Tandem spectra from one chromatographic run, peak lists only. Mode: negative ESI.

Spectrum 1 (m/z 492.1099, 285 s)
125.8729 76
127.8696 116
128.8773 43
159.8601 36
160.8416 45
162.8387 999
164.8358 129
172.9198 28
182.9341 41
202.8876 38
215.7893 322
217.8669 39
220.8533 286
301.7050 65
375.1558 40
381.1060 184
383.1036 237
456.1329 224

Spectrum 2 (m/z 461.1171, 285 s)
89.0419 766
162.8395 55
208.8304 38
215.7582 89
215.7841 337
280.0759 42
281.0158 327
282.9961 85
339.0026 230
355.0380 60
371.0666 999
371.1160 62
380.9928 51
400.9858 42
420.9924 134
440.9935 187
445.0869 115
461.1104 52

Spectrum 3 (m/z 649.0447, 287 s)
211.8844 13
213.0151 18
347.0143 16
387.0241 16
409.0417 12
434.0283 14
435.0228 194
580.0504 28
617.4201 13
629.0388 26
649.0463 999

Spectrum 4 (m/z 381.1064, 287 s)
96.9593 88
99.9244 28
125.8723 267
126.8803 694
154.0526 65
157.8621 34
182.8731 17
208.0761 78
215.9691 186
240.0652 63
255.2327 29
290.9897 22
292.7096 18
300.9890 24
320.9933 25
340.9810 85
361.0022 48
381.1076 999

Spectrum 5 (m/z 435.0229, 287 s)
307.0010 8
327.0050 25
347.0114 21
367.0189 10
374.9926 14
395.0062 13
415.0208 23
435.0233 999

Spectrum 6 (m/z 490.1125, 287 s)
125.8724 134
126.8802 56
127.8695 68
128.8767 34
141.8677 30
148.9093 23
157.8629 29
160.8416 999
162.8387 293
168.0480 23
180.9354 85
181.8339 23
216.1629 236
373.1612 127
381.1058 284
417.1608 103
454.1324 47
455.1223 24

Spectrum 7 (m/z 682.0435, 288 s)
60.9203 99
92.9950 42
143.0111 176
152.8585 41
205.0545 45
213.0145 370
229.0094 58
239.0125 77
289.2141 39
387.0208 44
453.0336 999
580.6992 43
650.0504 89
682.0425 528

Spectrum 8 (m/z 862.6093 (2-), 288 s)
60.9236 587
67.5956 319
68.5168 336
70.6984 306
78.7067 327
105.1973 294
121.4525 333
158.9498 361
191.3252 346
213.0151 999
245.3935 445
301.6592 833
627.8121 381
701.5224 593
747.5266 334
866.0324 379

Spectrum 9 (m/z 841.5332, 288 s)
60.9182 404
73.0945 212
77.9842 215
283.2447 304
301.7101 338
327.2328 353
389.2709 244
513.2898 280
701.5924 414
841.5312 999

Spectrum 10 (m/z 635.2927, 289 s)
78.9580 299
105.9017 14
215.2032 159
215.2295 62
267.1158 23
301.7104 28
367.1682 231
635.2920 999

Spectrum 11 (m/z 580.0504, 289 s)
78.9579 11
136.9592 8
243.9804 8
285.9791 8
367.0354 84
424.8882 7
480.2640 8
491.0402 9
541.8010 8
559.0346 19
560.0406 19
580.0501 999

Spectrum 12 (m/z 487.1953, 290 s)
73.0397 221
85.0396 35
98.0254 11
125.8724 453
126.8802 197
141.8674 40
155.8833 71
157.8627 121
159.8785 13
160.8416 21
168.8909 61
173.0578 25
219.1315 22
219.1563 19
259.1065 307
414.1660 999
454.2548 11

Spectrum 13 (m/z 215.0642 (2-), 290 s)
60.5675 34
116.9950 45
122.8930 45
125.8725 999
126.8802 71
128.9952 46
153.1278 42
157.8623 289
159.0423 56
166.9920 160
167.0080 31
170.8725 32
171.1020 40
182.8597 148
194.9876 260
195.0062 39
197.1188 45
219.1310 91

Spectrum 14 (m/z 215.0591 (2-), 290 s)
60.5666 32
61.9872 25
78.9178 31
116.9947 27
122.8937 58
125.8724 999
126.8800 72
128.9950 63
153.1283 36
157.8627 261
159.0425 40
166.9924 109
170.8708 24
182.8597 118
194.9871 190
195.0065 40
197.1186 49
219.1266 83

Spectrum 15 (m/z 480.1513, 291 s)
60.9244 11
78.9580 47
125.8725 195
126.8803 69
140.0111 39
141.8677 37
155.8831 28
157.8626 35
168.8912 30
196.0379 106
214.0483 19
215.0714 68
215.0972 18
283.2647 999
407.1221 386
480.1509 18

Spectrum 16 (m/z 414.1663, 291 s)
125.8724 215
126.8803 523
157.8632 29
160.8414 54
196.8853 10
288.2942 18
318.3113 6
374.9845 6
395.0066 6
414.1658 999

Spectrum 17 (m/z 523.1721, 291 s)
58.0339 28
125.8725 367
126.8801 120
155.8828 70
157.8622 107
168.8908 30
216.1781 31
216.1994 283
268.2993 27
414.1658 999
482.9922 27
487.1985 135

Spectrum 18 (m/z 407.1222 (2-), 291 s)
54.1223 12
60.7164 29
68.9949 13
88.0287 12
125.8723 215
126.8803 531
127.8708 21
128.8773 42
157.8625 37
216.1891 136
281.2498 21
318.9819 18
326.9897 19
347.0092 41
366.9810 12
367.0191 24
387.0190 21
407.1221 999

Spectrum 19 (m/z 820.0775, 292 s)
92.9487 110
218.1354 216
218.1615 436
423.8622 147
481.9896 119
669.4536 117
820.0752 999

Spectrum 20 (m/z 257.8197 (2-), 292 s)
203.8316 18
217.5200 26
219.8202 11
219.8455 472
221.8425 999
257.8194 26

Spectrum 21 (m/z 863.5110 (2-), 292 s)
215.4674 999
387.0233 106
435.0190 315
483.5838 114
629.0348 122

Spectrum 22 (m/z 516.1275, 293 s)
70.9019 40
105.8783 47
125.8725 402
126.8806 111
155.8834 49
157.8624 106
160.8421 62
162.8381 90
168.8914 87
197.8078 50
407.1216 999
480.1510 73
513.2700 45

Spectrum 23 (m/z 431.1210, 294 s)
57.0084 50
95.9449 25
143.0493 42
148.9097 25
171.0562 72
173.0582 513
175.0425 31
187.0959 37
199.0374 743
211.0695 47
219.0318 136
231.0094 43
231.0752 999
266.9888 37
370.9925 51
390.9936 113
411.0080 142
431.1196 207

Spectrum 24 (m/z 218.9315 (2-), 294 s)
60.5974 57
129.8667 185
132.9893 77
158.8926 64
160.8416 999
170.9866 176
174.9896 417
175.0367 81
178.9917 213
184.8766 93
190.9926 99
198.9833 209
198.9994 250
199.0174 57
201.8348 201
201.8792 132
202.8880 91
237.8542 57

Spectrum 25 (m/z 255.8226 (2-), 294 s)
60.9229 11
68.9947 11
112.9846 16
201.8347 21
217.8497 23
219.8454 999
255.8224 15

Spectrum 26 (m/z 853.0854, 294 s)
60.9187 498
301.7034 504
610.9580 213
702.0164 479
853.0922 999

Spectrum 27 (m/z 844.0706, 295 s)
60.9169 618
60.9217 999
294.9544 607
304.2299 632
521.6746 636
702.5095 740
844.0616 926

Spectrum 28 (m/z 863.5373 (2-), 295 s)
161.3765 106
213.0133 116
215.8862 108
215.9113 999
367.0148 139
435.0194 275
1508.7603 126

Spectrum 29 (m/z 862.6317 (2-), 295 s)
60.9185 867
64.3947 311
69.0208 282
71.1119 276
72.5565 300
80.5663 283
96.7620 281
104.7069 323
213.0142 999
245.8732 333
255.4752 304
301.7068 563
322.8498 318
428.4296 346
489.4468 376
599.2576 396
701.7690 441

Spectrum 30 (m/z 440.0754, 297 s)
125.8725 11
126.8805 12
160.8416 999
196.8870 11
215.7786 27
252.9497 10
405.1061 37
440.0753 313

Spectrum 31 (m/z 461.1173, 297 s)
89.0418 798
94.9055 21
160.8417 21
219.1120 100
223.0288 22
246.0966 26
264.9848 30
281.0161 259
282.9962 75
339.0047 175
355.0359 71
371.0668 999
380.9942 27
400.9874 26
420.9932 64
440.9951 114
445.0840 75
461.1194 74

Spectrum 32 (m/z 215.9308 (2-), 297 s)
60.5666 15
61.9870 18
122.8932 16
125.8724 999
126.8805 82
156.8937 12
157.8624 299
170.8705 41
170.8860 11
172.9928 58
195.9908 15
219.1160 48

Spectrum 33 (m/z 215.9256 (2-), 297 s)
60.7584 26
61.9872 24
77.4893 11
122.8936 23
125.8725 999
126.8806 77
127.8693 15
156.6278 14
157.8625 268
170.8701 46
172.9932 40

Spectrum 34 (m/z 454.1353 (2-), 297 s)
60.7549 24
60.7577 26
67.1325 19
89.5105 20
125.8725 411
126.8802 158
129.8669 26
139.6076 22
141.8674 24
144.0678 24
155.8832 43
157.8629 102
168.8916 49
215.8260 235
287.4586 19
381.1065 999
413.9892 25
454.1385 35

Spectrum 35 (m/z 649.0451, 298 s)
167.8689 8
213.0147 18
301.7053 17
327.0080 13
347.0125 16
367.0199 14
387.0228 13
430.0533 8
435.0233 159
521.0234 13
580.0509 17
609.0120 9
629.0403 39
649.0464 999

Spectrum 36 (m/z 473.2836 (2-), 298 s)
56.1675 22
56.2587 20
60.7915 50
79.7701 21
160.8418 42
184.8889 20
205.1588 41
215.5848 203
215.6104 49
329.6710 23
354.7321 20
416.0793 31
452.9857 33
473.2834 999

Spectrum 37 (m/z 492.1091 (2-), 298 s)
60.9238 151
125.8723 141
127.8692 298
129.8665 193
162.8388 391
164.8357 145
184.8766 125
202.8868 96
220.8532 999
301.6586 302
375.1550 101
381.1034 264
383.1017 419
418.1609 113
419.1624 376
456.1331 515
492.1137 138
518.3388 96

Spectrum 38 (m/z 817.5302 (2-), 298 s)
60.7410 147
60.7441 139
64.7755 79
77.4239 93
84.5011 75
126.8323 91
132.7774 86
169.2943 86
215.9686 999
301.7019 155
303.2336 245
350.0363 90
612.0472 105
817.5259 287

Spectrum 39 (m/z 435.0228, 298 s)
85.9780 5
128.8766 5
215.9601 54
327.0078 22
347.0125 25
367.0201 6
374.9948 8
395.0024 14
415.0171 31
435.0234 999

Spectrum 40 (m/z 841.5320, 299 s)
59.0128 150
134.1710 140
180.2077 130
218.9959 320
219.0211 388
277.9410 132
283.2438 297
327.2335 521
464.1618 135
495.7176 143
511.0555 141
513.2925 245
527.9882 140
841.5352 999

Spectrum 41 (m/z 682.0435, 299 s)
59.9833 31
60.9210 52
60.9311 41
137.9276 39
143.0111 187
213.0145 370
239.0114 60
308.3842 44
405.0216 38
406.0452 40
453.0333 999
553.7501 45
650.0532 80
682.0432 439

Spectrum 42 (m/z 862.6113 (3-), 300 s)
218.9615 999
435.0167 472
650.0492 352
2371.2566 352

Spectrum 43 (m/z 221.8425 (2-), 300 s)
154.9915 9
162.8386 203
176.8365 24
184.8765 7
186.8733 8
201.8790 6
202.8868 10
203.8317 24
203.8757 8
204.8827 11
218.9494 12
219.8456 7
221.8425 999

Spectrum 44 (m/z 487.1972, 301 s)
60.9246 11
73.0397 90
125.8725 479
126.8803 197
141.8670 21
155.8832 46
157.8624 65
168.8908 51
173.0571 12
215.0709 119
259.1072 130
301.7056 13
331.8796 10
414.1660 999

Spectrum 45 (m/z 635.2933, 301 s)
78.9580 254
196.1497 74
215.1909 150
215.2159 937
367.1682 185
447.9766 67
585.2754 77
635.2922 999

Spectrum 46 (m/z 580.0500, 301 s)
78.9576 8
137.8202 7
168.9645 7
219.0320 30
347.0273 9
367.0363 93
491.0494 20
519.6862 8
523.8481 8
559.0401 16
560.0466 18
580.0503 999

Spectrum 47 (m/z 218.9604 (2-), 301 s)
60.9275 103
127.8693 84
129.8665 167
132.9901 69
142.9932 69
160.8417 999
170.9868 131
174.9891 383
175.0370 108
178.9928 227
184.8760 105
190.9918 106
198.9819 134
198.9997 294
199.0175 69
201.8343 217
201.8797 87
202.8865 120

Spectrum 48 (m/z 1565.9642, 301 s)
121.5014 230
130.0105 255
186.0173 254
255.8214 248
400.1377 264
710.7639 999

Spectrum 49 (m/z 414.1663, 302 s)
125.8725 209
126.8803 539
157.8625 32
160.8416 18
196.8864 8
288.2937 20
301.7091 6
414.1660 999

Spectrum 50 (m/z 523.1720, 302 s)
81.9226 14
125.8725 409
126.8804 144
155.8833 58
157.8624 90
168.8919 40
219.1020 74
244.2272 16
412.1714 20
414.1662 999
487.1941 134

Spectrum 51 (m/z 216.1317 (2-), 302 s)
60.7805 25
61.9876 29
99.2646 12
122.8940 29
125.8725 999
126.8804 76
145.0267 30
156.8942 18
157.8626 268
166.1584 10
166.9933 10
170.8713 47
172.9928 88
184.8587 15
193.7028 11
197.0036 19

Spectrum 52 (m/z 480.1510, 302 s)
60.9250 13
78.9581 46
125.8724 134
126.8805 70
140.0112 33
141.8672 15
155.8834 14
157.8623 36
168.8908 18
196.0379 105
214.0487 24
215.0594 23
215.0853 92
283.2648 999
407.1222 290
459.9965 12
461.0032 11

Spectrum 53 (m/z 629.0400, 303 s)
60.9239 40
215.0675 248
339.0092 15
521.0135 19
562.5715 17
609.0394 15
629.0391 999

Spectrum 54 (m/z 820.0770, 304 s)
170.0228 159
218.1375 490
218.1630 394
281.0857 200
301.6967 222
612.8485 159
624.3453 176
635.3027 170
820.0771 999

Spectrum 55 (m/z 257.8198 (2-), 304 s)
201.8360 11
203.8323 16
215.5934 39
215.6205 23
219.8455 466
221.8425 999
257.8188 25

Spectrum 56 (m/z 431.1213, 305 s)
57.0085 41
115.0543 32
143.0502 71
160.8419 32
171.0562 62
173.0580 412
175.0438 35
178.8455 31
187.0972 38
199.0374 647
219.1199 130
231.0103 60
231.0752 999
231.1011 57
353.0451 32
390.9927 84
411.0045 91
431.1159 185

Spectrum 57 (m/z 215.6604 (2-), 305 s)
61.9875 12
122.8933 16
123.9013 11
125.8724 999
126.8802 80
141.9119 11
157.8624 281
159.0421 11
166.9925 24
167.0092 11
170.8707 24
194.9872 44
195.0052 13
219.0893 11
219.1216 13

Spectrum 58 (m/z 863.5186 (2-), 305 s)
213.0128 264
219.1513 738
367.0131 283
435.0175 999
650.0538 409
825.8981 404
1128.4169 270

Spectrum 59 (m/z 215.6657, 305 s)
157.8626 999
166.9917 169
169.0281 94
170.8710 290
182.8580 103
192.4304 89
194.9876 336
195.0060 151
197.1192 157

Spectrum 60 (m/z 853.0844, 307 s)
60.9210 315
60.9242 221
336.2317 152
642.8224 180
702.0961 330
853.0835 999

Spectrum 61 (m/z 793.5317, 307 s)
105.9637 78
113.9908 74
218.1960 406
279.2335 999
439.8215 73
529.8854 75
793.5317 549

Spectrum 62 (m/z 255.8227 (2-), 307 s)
112.9846 11
201.8352 17
217.8500 21
219.8455 999
255.8235 16

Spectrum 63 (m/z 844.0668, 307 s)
60.9200 696
234.0227 330
301.7036 999
702.4047 574

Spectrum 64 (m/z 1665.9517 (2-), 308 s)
126.0691 337
143.0494 380
219.0220 637
219.0474 999
225.8656 361
281.3201 425
1305.9432 524
1405.9427 656
1505.9526 594

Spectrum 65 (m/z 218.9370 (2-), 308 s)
61.9872 78
127.8700 89
128.8699 94
129.8667 227
158.8927 94
160.8416 999
170.9870 132
174.9895 446
175.0367 112
178.9922 172
184.8767 91
190.9921 124
198.9819 157
199.0003 213
201.8344 290
201.8788 117
202.8859 99
215.6162 512

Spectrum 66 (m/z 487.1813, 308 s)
60.9199 17
60.9231 20
73.0397 313
85.0395 28
125.8724 463
126.8803 235
141.8681 17
155.8836 61
157.8627 118
168.8914 55
173.0579 30
259.1068 426
386.9988 14
406.9991 16
408.8448 13
414.1660 999
426.9980 16
487.1832 264

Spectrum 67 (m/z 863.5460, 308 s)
93.0858 318
213.0153 999
297.2576 371
436.1669 402
674.4825 378
718.7764 351

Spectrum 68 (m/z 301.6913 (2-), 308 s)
55.6715 153
60.6307 174
60.6337 159
112.9859 186
139.6555 143
217.3915 999
221.8439 266
240.9899 202
248.8678 236
251.7634 142
258.3355 135
260.9981 177
262.8848 244
263.8899 899
265.8874 385
265.9321 153
281.0054 171
319.8041 149

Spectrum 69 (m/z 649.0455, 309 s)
98.9090 15
100.1348 13
133.8802 16
213.0150 27
215.9646 135
253.7347 14
347.0130 28
367.0171 30
387.0242 27
435.0232 221
580.0525 22
629.0350 29
649.0459 999

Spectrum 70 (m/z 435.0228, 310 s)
60.9234 18
128.8774 16
247.0965 7
327.0046 19
332.1521 6
347.0113 17
374.9879 8
395.0020 14
415.0153 22
418.1414 7
435.0233 999

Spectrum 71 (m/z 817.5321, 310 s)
57.0058 279
83.9734 284
241.8653 263
303.2342 978
513.2870 293
604.3708 273
638.6248 281
817.5276 999

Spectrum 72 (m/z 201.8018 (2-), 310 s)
61.9874 18
141.8676 50
159.8781 22
159.8932 73
164.8357 999
166.8327 304
184.8762 27
201.8019 840
219.8455 97

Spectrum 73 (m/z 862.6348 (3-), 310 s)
301.6572 999
702.3470 904

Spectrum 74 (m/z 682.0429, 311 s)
54.0011 37
60.9184 46
60.9217 87
143.0107 164
143.8933 39
213.0147 432
229.0094 51
393.7931 43
453.0334 999
597.3793 45
650.0562 74
682.0442 510

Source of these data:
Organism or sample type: Danio rerio
MS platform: Thermo Q Exactive HF-X Orbitrap
Sample: genotype: wild type; material: muscle; time: 4 weeks; method: reversed phase C18, positive/negative switching, lipidomics; chromatography: Reversed phase; ACQUITY UPLC BEH C18 (100 x 2.1mm,1.7um)
Title: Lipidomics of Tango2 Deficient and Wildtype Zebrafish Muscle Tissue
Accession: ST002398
